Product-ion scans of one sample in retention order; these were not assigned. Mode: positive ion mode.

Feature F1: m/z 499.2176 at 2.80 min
[70.067, 1582] [86.096, 158] [120.079, 187] [136.078, 4207] [173.092, 10000]
[247.106, 535] [253.118, 271] [253.130, 361] [269.105, 140] [269.125, 373]
[284.041, 191] [299.142, 1812] [327.131, 1129] [336.153, 156]

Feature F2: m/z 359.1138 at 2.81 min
[56.968, 710] [86.098, 818] [121.992, 2083] [131.001, 1407] [138.020, 977]
[156.032, 1462] [206.001, 1562] [221.059, 852] [229.119, 694] [239.071, 4680]
[249.054, 5527] [267.063, 5225] [267.092, 890] [267.106, 1265] [281.045, 2010]
[293.082, 1177] [341.103, 10000] [359.112, 869]

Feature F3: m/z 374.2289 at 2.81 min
[69.071, 895] [72.084, 168] [84.046, 313] [86.098, 10000] [130.050, 304]
[139.983, 179] [146.117, 358] [148.061, 1310] [155.973, 167] [199.180, 7729]
[223.020, 174] [227.176, 2394] [236.022, 179] [238.030, 161] [261.145, 2864]
[282.051, 341] [314.060, 227] [374.233, 405]

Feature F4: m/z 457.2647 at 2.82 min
[70.067, 1361] [72.083, 468] [84.045, 457] [86.098, 791] [116.071, 1824]
[118.086, 491] [138.091, 223] [164.109, 243] [183.112, 2683] [211.106, 331]
[229.154, 10000] [230.138, 309] [260.093, 167] [327.169, 173] [373.175, 1698]
[403.183, 317] [421.198, 876] [439.206, 348]

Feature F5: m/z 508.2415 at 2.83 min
[166.082, 1139] [175.090, 1637] [183.111, 956] [200.067, 3601] [203.078, 1007]
[221.096, 3679] [229.155, 10000] [245.082, 1660] [246.071, 4712] [252.097, 1122]
[262.099, 1144] [279.099, 1181] [280.099, 3684] [280.114, 3972] [280.137, 2810]
[298.115, 916] [326.145, 958] [490.197, 5479]

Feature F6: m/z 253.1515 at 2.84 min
[60.047, 5254] [77.041, 1930] [91.059, 350] [103.054, 4836] [120.079, 10000]
[131.007, 1677] [137.093, 1716] [140.069, 2168] [148.910, 2236] [149.065, 447]
[154.082, 455] [154.088, 2047] [164.981, 471] [166.084, 6138] [207.017, 1055]
[207.107, 2637] [235.065, 1124] [253.149, 9009]

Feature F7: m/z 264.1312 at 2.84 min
[55.937, 902] [70.068, 449] [97.994, 531] [110.978, 1130] [191.002, 741]
[207.027, 1157] [207.041, 771] [264.128, 10000]

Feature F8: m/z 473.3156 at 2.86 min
[72.082, 3758] [73.085, 2088] [98.059, 906] [185.170, 831] [186.166, 1249]
[198.131, 430] [200.106, 432] [231.168, 9746] [232.178, 10000] [243.148, 1428]
[290.996, 1561]

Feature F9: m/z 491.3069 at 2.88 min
[72.083, 4802] [86.102, 1458] [132.104, 1083] [208.968, 454] [219.131, 930]
[231.168, 10000] [242.013, 978] [395.043, 1249]

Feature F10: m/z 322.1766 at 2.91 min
[55.057, 267] [72.082, 1903] [77.038, 105] [91.055, 321] [93.070, 347]
[103.056, 1186] [120.082, 10000] [140.033, 114] [159.029, 272] [175.107, 381]
[219.149, 2510] [247.142, 792]

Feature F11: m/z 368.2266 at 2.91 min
[93.051, 1418] [101.059, 1108] [110.072, 10000] [120.075, 1208] [137.077, 1292]
[143.116, 1759] [156.896, 1382] [164.061, 1412] [166.066, 4263] [178.127, 2454]
[178.138, 1472] [194.080, 5122] [209.140, 1595] [234.125, 6187] [251.146, 2330]
[251.156, 3787] [255.140, 6460] [302.123, 1278]

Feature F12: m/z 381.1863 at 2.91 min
[55.057, 972] [70.069, 366] [72.086, 3336] [73.086, 1120] [117.016, 472]
[120.081, 10000] [121.080, 3363] [121.087, 1922] [142.039, 1561] [159.024, 2202]
[195.112, 1220] [220.151, 4535] [248.146, 7224] [277.123, 2181]

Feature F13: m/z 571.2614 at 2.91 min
[72.088, 748] [112.093, 699] [185.168, 1349] [229.164, 1000] [251.134, 1395]
[284.095, 1113] [342.118, 1222] [343.127, 4487] [369.168, 846] [397.175, 1755]
[468.243, 1906] [553.140, 518] [571.263, 10000]

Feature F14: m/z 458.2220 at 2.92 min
[70.067, 2812] [86.099, 2030] [116.072, 1342] [117.076, 770] [134.045, 823]
[205.991, 851] [229.156, 5015] [230.159, 4226] [288.117, 10000] [298.148, 819]
[323.128, 853] [324.150, 1281] [328.185, 859] [367.031, 909] [374.182, 4106]
[404.179, 1907] [404.203, 1431] [422.198, 2681]

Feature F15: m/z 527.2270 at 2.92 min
[61.010, 194] [70.067, 176] [86.096, 550] [97.028, 226] [110.071, 120]
[116.069, 2102] [137.037, 134] [145.031, 781] [163.042, 1338] [212.060, 334]
[229.155, 10000] [267.059, 125] [272.966, 190] [299.085, 331] [527.234, 439]

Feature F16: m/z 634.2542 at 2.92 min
[85.029, 1469] [97.029, 389] [115.046, 318] [127.038, 859] [127.049, 167]
[133.047, 171] [157.041, 773] [157.054, 654] [175.059, 10000] [193.057, 351]
[211.058, 679] [229.068, 598] [265.099, 241] [307.096, 1254] [307.121, 432]
[388.187, 389] [403.114, 396] [634.255, 497]

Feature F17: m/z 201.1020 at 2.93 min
[83.044, 575] [96.939, 776] [97.966, 702] [115.059, 845] [127.047, 888]
[131.070, 541] [144.049, 1986] [155.029, 2747] [157.085, 593] [159.073, 596]
[169.075, 820] [172.070, 1448] [183.085, 1919] [185.065, 1072] [185.076, 1715]
[186.082, 1720] [199.089, 890] [201.101, 10000]

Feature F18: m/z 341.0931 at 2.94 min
[56.967, 1051] [74.058, 599] [91.051, 1992] [110.070, 1096] [139.050, 821]
[152.059, 4722] [161.050, 883] [162.074, 5098] [163.074, 10000] [165.065, 2683]
[168.060, 1354] [208.083, 2008] [209.049, 1006] [209.062, 2769] [209.084, 4277]
[215.024, 510] [228.094, 1577] [247.035, 1641]

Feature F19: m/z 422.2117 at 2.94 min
[165.056, 4719] [182.084, 2705] [188.090, 5957] [189.123, 2756] [191.082, 4155]
[207.077, 1923] [219.082, 7661] [221.128, 3228] [267.125, 5732] [267.146, 4368]
[290.014, 5688] [297.137, 4031] [304.158, 2330] [338.166, 5220] [338.179, 8291]
[350.162, 10000] [350.184, 3125] [368.172, 8975]

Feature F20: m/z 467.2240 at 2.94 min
[110.073, 2109] [116.075, 934] [125.039, 323] [130.088, 330] [136.069, 674]
[150.093, 709] [180.081, 388] [180.101, 1553] [229.149, 1313] [229.161, 438]
[243.055, 901] [263.047, 1876] [291.113, 987] [336.128, 4241] [375.057, 560]
[383.225, 2264] [449.202, 2451] [467.227, 10000]

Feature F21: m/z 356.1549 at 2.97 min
[74.061, 2109] [75.071, 1180] [117.056, 1620] [123.041, 1813] [127.041, 3838]
[131.001, 5142] [132.002, 1565] [136.074, 2064] [137.082, 1276] [146.981, 1321]
[182.082, 1470] [183.085, 1842] [187.063, 3352] [191.019, 6021] [192.029, 10000]
[205.072, 3511] [264.052, 1328] [356.154, 2056]

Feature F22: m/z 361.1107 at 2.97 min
[70.065, 146] [118.919, 381] [131.004, 866] [136.931, 1635] [144.066, 140]
[173.033, 153] [191.020, 2010] [200.125, 329] [200.131, 823] [228.975, 3081]
[229.028, 1586] [263.034, 378] [307.155, 1428] [325.191, 839] [361.116, 10000]

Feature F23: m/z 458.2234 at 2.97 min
[70.068, 2490] [116.073, 573] [127.082, 646] [143.122, 587] [155.089, 815]
[220.060, 486] [229.152, 743] [230.155, 1489] [232.027, 748] [236.085, 503]
[270.100, 538] [288.088, 555] [288.118, 10000] [296.158, 845] [374.167, 1820]
[374.187, 1820] [422.207, 1514] [440.183, 515]

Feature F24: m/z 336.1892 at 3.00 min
[56.051, 701] [74.063, 859] [125.049, 558] [130.999, 714] [131.011, 1285]
[138.055, 1613] [140.067, 2214] [141.071, 667] [150.052, 917] [185.062, 679]
[194.115, 695] [209.118, 721] [223.101, 559] [237.122, 5352] [243.011, 583]
[272.159, 3191] [318.137, 1558] [336.188, 10000]

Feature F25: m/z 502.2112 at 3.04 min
[73.032, 211] [85.029, 3069] [97.031, 948] [115.041, 662] [127.039, 2219]
[157.050, 877] [175.059, 10000] [201.047, 234] [211.060, 359] [225.120, 371]
[251.139, 457] [252.135, 131] [252.152, 196] [271.100, 203] [279.146, 275]

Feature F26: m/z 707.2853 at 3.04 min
[120.080, 1335] [149.049, 263] [166.087, 3855] [175.057, 380] [177.103, 2568]
[205.094, 411] [223.108, 10000] [265.120, 350] [355.076, 405] [689.354, 377]
[707.275, 286] [707.296, 2384]

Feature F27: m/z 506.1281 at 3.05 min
[70.068, 1271] [98.060, 734] [116.070, 630] [121.030, 859] [126.057, 964]
[132.040, 942] [144.049, 656] [162.056, 4546] [164.035, 2590] [188.034, 10000]
[195.108, 872] [197.133, 1534] [206.048, 1400] [213.121, 3403] [310.181, 6841]
[350.090, 876] [407.225, 3687] [407.245, 787]

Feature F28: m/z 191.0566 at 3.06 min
[54.985, 1774] [56.967, 10000] [56.999, 1807] [68.965, 1135] [71.955, 2174]
[82.981, 5425] [84.959, 1103] [84.970, 630] [90.045, 973] [98.975, 5781]
[110.973, 900] [112.983, 545] [112.997, 2725] [131.003, 9521] [140.987, 812]
[145.047, 1647] [158.990, 1724] [191.058, 2126]

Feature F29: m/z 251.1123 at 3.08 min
[61.032, 2910] [69.035, 10000] [70.066, 1559] [71.052, 1177] [72.083, 1185]
[73.027, 1591] [81.036, 7334] [85.031, 9614] [87.001, 2170] [97.030, 4541]
[98.978, 3242] [99.047, 1389] [109.030, 2915] [127.039, 7344] [138.051, 2461]
[157.001, 1166] [187.059, 4775] [205.069, 4666]

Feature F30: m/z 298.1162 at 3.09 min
[73.051, 421] [119.051, 717] [136.054, 767] [136.074, 1149] [164.110, 631]
[179.991, 441] [181.087, 884] [190.998, 454] [191.998, 1138] [206.018, 1415]
[208.020, 947] [208.045, 710] [249.979, 779] [249.997, 1818] [266.015, 4822]
[281.054, 1652] [282.051, 4275] [298.118, 10000]

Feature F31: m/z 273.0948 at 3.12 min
[72.083, 1963] [84.081, 242] [97.080, 911] [153.026, 163] [153.983, 328]
[154.067, 1147] [180.978, 1688] [185.094, 1527] [227.082, 995] [255.105, 633]
[273.093, 10000]

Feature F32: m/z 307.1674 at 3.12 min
[84.083, 1829] [98.975, 374] [118.048, 453] [118.066, 635] [128.048, 378]
[141.137, 645] [145.078, 2556] [158.073, 420] [169.130, 597] [173.073, 878]
[174.078, 826] [187.130, 342] [201.130, 710] [201.145, 355] [215.137, 1407]
[230.141, 1266] [243.167, 1041] [289.156, 10000]

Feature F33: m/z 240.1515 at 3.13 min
[56.052, 1113] [70.068, 5645] [82.056, 1731] [83.062, 2703] [86.097, 3738]
[87.095, 396] [93.046, 1775] [95.063, 1242] [95.070, 276] [107.053, 1172]
[110.073, 10000] [133.010, 490] [156.078, 6670] [157.082, 1420] [162.096, 360]
[207.119, 407] [235.119, 3147] [236.114, 652]

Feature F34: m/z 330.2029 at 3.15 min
[56.054, 126] [57.035, 238] [69.072, 530] [70.067, 7310] [74.063, 718]
[86.098, 350] [98.978, 188] [116.073, 339] [127.087, 520] [132.105, 289]
[153.104, 983] [171.111, 2428] [181.096, 226] [183.151, 341] [187.140, 804]
[199.107, 1006] [229.152, 10000] [330.202, 872]

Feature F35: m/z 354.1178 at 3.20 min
[100.038, 600] [107.045, 620] [107.050, 1758] [135.068, 4170] [144.059, 720]
[146.056, 1570] [148.080, 1216] [160.075, 759] [160.090, 1012] [172.061, 1049]
[174.008, 1055] [176.061, 265] [178.051, 267] [206.074, 1721] [206.087, 3853]
[262.100, 323] [280.117, 8516] [308.116, 10000]

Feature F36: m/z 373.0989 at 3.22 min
[73.049, 2939] [74.050, 688] [75.044, 1154] [130.051, 1443] [135.011, 929]
[147.073, 1534] [199.181, 1786] [250.959, 1266] [252.960, 1696] [267.008, 1306]
[267.022, 1089] [268.007, 1417] [268.996, 10000] [281.046, 670] [283.047, 2578]
[355.244, 1005] [357.062, 3142] [357.085, 756]

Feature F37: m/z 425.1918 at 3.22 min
[70.067, 617] [80.046, 577] [120.081, 269] [166.088, 949] [168.099, 318]
[196.098, 989] [214.091, 269] [214.104, 269] [215.075, 270] [215.112, 450]
[230.144, 466] [263.144, 299] [341.155, 964] [371.158, 591] [371.177, 237]
[389.168, 10000] [407.166, 496] [407.178, 1478]

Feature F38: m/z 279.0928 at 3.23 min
[57.071, 282] [65.041, 450] [93.034, 483] [121.030, 1002] [149.023, 10000]
[171.034, 107] [173.055, 208] [201.045, 1005]

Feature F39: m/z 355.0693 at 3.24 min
[69.073, 498] [73.048, 1594] [86.097, 10000] [118.052, 434] [149.059, 651]
[162.071, 764] [162.082, 1357] [165.082, 685] [166.079, 859] [199.178, 5625]
[227.175, 2410] [242.159, 2280] [247.046, 628] [250.968, 1899] [255.123, 213]
[266.994, 871] [291.120, 909] [309.130, 937]

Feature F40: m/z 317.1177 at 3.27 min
[129.095, 624] [171.014, 718] [173.122, 361] [173.134, 1084] [189.027, 1132]
[195.086, 3069] [317.121, 10000]

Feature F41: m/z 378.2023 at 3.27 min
[55.060, 266] [70.067, 7305] [72.083, 1111] [91.054, 285] [116.070, 257]
[136.075, 1206] [165.057, 921] [167.078, 309] [169.079, 233] [169.133, 10000]
[182.081, 1498] [197.127, 4336] [201.121, 339] [213.085, 174] [213.102, 174]
[219.098, 236] [281.152, 1934] [309.908, 210]

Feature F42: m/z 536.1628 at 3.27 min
[73.048, 581] [147.067, 2145] [177.050, 362] [207.029, 1467] [207.043, 587]
[248.993, 1288] [265.011, 221] [266.999, 444] [281.048, 10000] [299.059, 235]
[312.123, 721] [326.962, 984] [341.029, 1005] [377.225, 1584] [503.081, 1220]
[503.111, 1830] [519.122, 1859]

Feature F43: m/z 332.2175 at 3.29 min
[69.072, 668] [84.048, 526] [84.083, 2429] [86.097, 4829] [102.056, 1147]
[129.104, 1564] [130.086, 3542] [132.103, 318] [147.114, 3442] [158.117, 10000]
[173.093, 1394] [186.115, 603] [197.124, 259] [201.085, 366] [243.123, 287]
[243.130, 230] [296.187, 317] [332.215, 6108]

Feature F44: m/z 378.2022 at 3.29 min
[55.056, 178] [70.067, 10000] [72.083, 1102] [116.070, 184] [136.074, 1115]
[147.047, 166] [165.052, 374] [165.059, 154] [169.134, 9688] [182.079, 603]
[197.128, 4470] [211.040, 149] [216.092, 352] [229.110, 155] [235.147, 262]
[281.146, 512] [281.157, 603] [301.126, 238]

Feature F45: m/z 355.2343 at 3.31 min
[69.071, 835] [86.097, 10000] [199.177, 7627] [206.992, 290] [222.940, 100]
[227.174, 2886] [242.150, 1464] [250.963, 1331] [266.996, 659]

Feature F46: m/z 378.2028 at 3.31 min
[70.067, 10000] [72.082, 1584] [91.053, 423] [116.072, 398] [131.001, 338]
[136.073, 1520] [165.059, 380] [169.133, 8594] [170.079, 390] [182.089, 332]
[197.129, 3784] [234.095, 678] [235.141, 755] [238.994, 228] [281.148, 1597]
[281.157, 900] [360.166, 374] [378.205, 3530]

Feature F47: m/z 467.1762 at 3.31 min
[70.032, 361] [70.066, 542] [84.044, 792] [86.098, 1202] [120.082, 8755]
[154.052, 1072] [217.077, 2546] [217.092, 2228] [223.113, 10000] [231.105, 3940]
[245.081, 2367] [467.179, 2800]

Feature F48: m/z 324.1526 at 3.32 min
[64.982, 154] [82.992, 116] [149.018, 1396] [199.072, 180] [201.046, 497]
[223.103, 8569] [279.095, 479] [280.119, 693] [324.151, 10000]

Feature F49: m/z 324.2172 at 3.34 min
[86.062, 153] [149.024, 1714] [166.085, 638] [223.106, 10000] [280.131, 1382]

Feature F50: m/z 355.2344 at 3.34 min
[73.048, 1665] [86.099, 9321] [162.055, 902] [199.177, 10000] [222.933, 1587]
[242.145, 551] [242.157, 1654] [250.970, 7856] [266.995, 4631] [307.164, 621]

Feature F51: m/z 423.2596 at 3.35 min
[69.072, 508] [70.067, 4507] [86.094, 142] [86.101, 567] [97.026, 452]
[116.066, 329] [126.055, 515] [130.052, 349] [142.055, 182] [183.147, 4033]
[195.115, 2242] [210.120, 665] [211.147, 2776] [213.126, 10000] [253.116, 729]
[310.163, 1481] [310.178, 8462] [406.202, 924]

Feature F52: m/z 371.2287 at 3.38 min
[70.067, 4307] [73.048, 2754] [86.097, 1414] [129.053, 465] [133.012, 565]
[149.046, 780] [157.132, 1409] [178.968, 420] [187.108, 10000] [190.999, 471]
[192.976, 497] [222.934, 1057] [248.984, 1864] [250.967, 4255] [265.020, 1510]
[266.999, 8726] [281.051, 1322] [355.067, 3174]

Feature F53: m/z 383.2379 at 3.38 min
[70.067, 7534] [86.100, 1802] [93.054, 4058] [110.072, 10000] [111.079, 3069]
[133.032, 2612] [138.060, 2661] [173.093, 6387] [178.132, 2571] [179.131, 8013]
[183.147, 3066] [213.121, 5669] [223.154, 4834] [224.160, 9873] [251.153, 2052]
[251.162, 2052] [252.150, 8223] [252.167, 4111]

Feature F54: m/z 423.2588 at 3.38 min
[60.062, 524] [70.068, 5142] [86.099, 1962] [98.060, 2847] [116.072, 2369]
[120.080, 556] [126.055, 2089] [130.997, 775] [147.075, 1538] [155.154, 421]
[183.149, 4578] [195.112, 472] [211.144, 5273] [213.122, 10000] [303.096, 1324]
[308.194, 891] [310.178, 7300] [377.139, 657]

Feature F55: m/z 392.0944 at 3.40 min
[120.079, 878] [125.071, 2244] [145.087, 429] [149.023, 3279] [150.027, 1890]
[192.033, 1809] [199.052, 10000] [209.001, 515] [231.145, 812] [254.112, 568]
[257.045, 523] [308.158, 834] [308.171, 521] [320.076, 1752] [351.015, 1168]
[355.183, 447] [356.194, 2352] [374.193, 919]

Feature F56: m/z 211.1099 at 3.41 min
[65.041, 1232] [77.038, 985] [78.044, 929] [85.041, 2406] [91.056, 2820]
[92.058, 10000] [96.083, 1013] [107.048, 986] [108.053, 1061] [113.106, 1190]
[119.049, 2000] [119.068, 668] [120.051, 2778] [124.050, 1212] [136.077, 3008]
[137.080, 7944] [141.104, 2013] [152.079, 1259]

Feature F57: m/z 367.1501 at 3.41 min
[130.064, 3110] [144.080, 6338] [154.064, 3674] [156.080, 10000] [160.074, 2668]
[167.071, 2935] [168.078, 5552] [170.059, 5288] [182.058, 5059] [184.075, 6553]
[188.071, 4058] [202.083, 4988] [229.095, 4580] [230.080, 8408] [247.108, 3181]
[258.112, 4287] [332.111, 5518] [367.146, 4880]

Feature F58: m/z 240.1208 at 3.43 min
[53.042, 2194] [55.023, 638] [56.969, 325] [65.039, 694] [69.068, 358]
[73.033, 735] [77.043, 755] [80.052, 1155] [108.047, 9775] [126.050, 1932]
[240.123, 10000]

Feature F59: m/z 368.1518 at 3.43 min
[136.061, 3892] [143.074, 3896] [145.083, 4692] [156.078, 3694] [157.085, 6396]
[162.078, 6255] [168.078, 6514] [169.087, 4104] [171.060, 5225] [183.064, 4521]
[185.080, 5054] [203.090, 4111] [206.106, 7603] [230.099, 5366] [231.084, 7588]
[241.103, 4045] [351.129, 3472] [368.155, 10000]

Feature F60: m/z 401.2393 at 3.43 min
[70.067, 3445] [86.099, 969] [123.041, 141] [136.076, 946] [147.045, 116]
[151.076, 274] [157.134, 1466] [171.113, 125] [185.130, 325] [193.081, 243]
[199.103, 629] [210.103, 164] [210.118, 579] [217.116, 10000] [267.057, 208]
[341.099, 235] [401.238, 127]

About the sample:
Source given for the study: vinegar
Instrument: Agilent 5977B,  TripleTOF5600
Material: commercial vinegar
Project: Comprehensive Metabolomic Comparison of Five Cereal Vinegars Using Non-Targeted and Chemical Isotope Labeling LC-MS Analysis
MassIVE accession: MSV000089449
